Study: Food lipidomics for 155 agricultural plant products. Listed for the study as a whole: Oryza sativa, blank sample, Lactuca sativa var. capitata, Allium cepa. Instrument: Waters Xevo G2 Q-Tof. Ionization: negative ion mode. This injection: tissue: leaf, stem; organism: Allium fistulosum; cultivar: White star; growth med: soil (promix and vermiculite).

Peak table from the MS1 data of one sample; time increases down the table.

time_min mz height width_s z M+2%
8.91 126.0304 2.0e2 1 - -
8.92 669.4549 7.8e2 3 - -
8.92 937.5437 3.0e2 2 - -
8.92 485.2933 2.5e2 2 - -
8.92 127.0541 2.0e2 2 - -
8.92 255.8253 2.7e2 2 - -
8.93 142.8822 4.5e2 3 - -
8.93 144.8849 3.9e2 3 - -
8.93 769.4491 2.4e2 4 - -
8.93 124.0524 2.0e2 2 - -
8.94 691.4305 3.7e2 2 - -
8.94 672.4737 7.7e2 5 - -
8.94 101.9341 2.2e2 3 - -
8.95 697.4811 5.0e2 2 - -
8.95 157.9311 1.9e2 2 - -
8.95 116.9283 2.8e2 3 - -
8.96 123.0556 2.8e2 2 - -
8.97 951.5254 8.0e2 1 1 -
8.97 195.8120 6.9e2 5 - -
8.97 221.8428 4.1e2 6 - -
8.97 257.8223 3.0e2 4 - -
8.97 231.9316 2.4e2 2 - -
8.97 318.7186 2.0e2 2 - -
8.97 672.4723 7.1e2 2 - -
8.97 219.8434 6.4e2 4 - -
8.97 691.4432 2.8e2 2 - -
8.98 939.5279 3.0e2 2 - -
8.98 322.7081 5.9e2 3 - -
8.98 672.4662 5.8e2 5 - -
8.98 697.4832 3.6e2 3 - -
8.98 146.9695 2.6e2 3 - -
8.98 136.0519 2.0e2 2 - -
8.99 320.7203 3.5e2 4 - -
8.99 138.0197 3.4e2 2 - -
8.99 219.9505 2.3e2 2 - -
9.00 134.0359 3.2e2 3 - -
9.00 324.7203 2.7e2 2 - -
9.00 148.0556 2.3e2 3 - -
9.00 199.8058 3.2e2 4 - -
9.00 870.6253 3.0e2 2 - -
